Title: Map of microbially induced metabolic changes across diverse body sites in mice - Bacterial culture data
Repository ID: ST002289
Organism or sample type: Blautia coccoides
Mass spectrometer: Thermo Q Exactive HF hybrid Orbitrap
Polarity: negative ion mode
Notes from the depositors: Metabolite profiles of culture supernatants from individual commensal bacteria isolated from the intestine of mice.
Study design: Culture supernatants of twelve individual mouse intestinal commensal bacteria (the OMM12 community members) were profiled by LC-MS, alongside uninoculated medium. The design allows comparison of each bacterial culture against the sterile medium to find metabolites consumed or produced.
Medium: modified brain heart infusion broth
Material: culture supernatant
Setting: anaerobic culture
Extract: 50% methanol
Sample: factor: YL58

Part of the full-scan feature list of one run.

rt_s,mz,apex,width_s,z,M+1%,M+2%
518,217.118,1.8e4,3,-,-,-
518,115.020,1.1e4,7,-,-,-
519,322.043,8.2e4,4,1,8,-
519,532.235,2.5e4,3,-,-,-
519,172.946,2.4e4,24,-,-,-
520,446.260,2.0e4,3,-,-,-
520,259.021,1.6e4,5,-,-,-
520,119.924,1.6e4,4,-,-,-
520,219.061,1.5e4,2,-,-,-
520,313.187,1.4e4,5,-,-,-
520,444.244,1.4e4,8,-,-,-
520,201.051,1.4e4,3,-,-,-
520,161.092,1.4e4,3,-,-,-
520,83.930,1.1e4,16,-,-,-
521,282.119,7.4e4,2,-,-,-
521,362.049,6.4e4,5,1,13,-
521,117.919,5.8e4,21,-,-,-
521,549.214,5.2e4,3,-,-,-
521,211.083,4.8e4,3,-,-,-
521,268.104,3.9e4,2,-,-,-
521,283.103,2.8e4,3,-,-,-
521,300.047,2.1e4,4,-,-,-
521,274.151,2.1e4,3,-,-,-
521,260.087,2.0e4,3,-,-,-
521,260.135,1.9e4,2,-,-,-
521,443.629,1.5e4,5,-,-,-
521,312.130,1.4e4,3,-,-,-
521,287.171,1.3e4,5,-,-,-
521,515.281,1.2e4,5,-,-,-
521,245.124,9.3e4,2,-,-,-
521,216.134,8.9e4,4,1,9,-
521,469.276,5.8e4,5,1,25,-
521,145.931,4.6e4,11,-,-,-
521,244.140,3.7e4,3,-,-,-
521,260.124,2.4e4,4,-,-,-
521,487.208,2.4e4,4,2,32,-
521,455.260,1.7e4,2,-,-,-
521,417.172,1.2e4,2,-,-,-
521,241.011,1.1e4,3,-,-,-
522,232.129,9.0e4,4,1,7,-
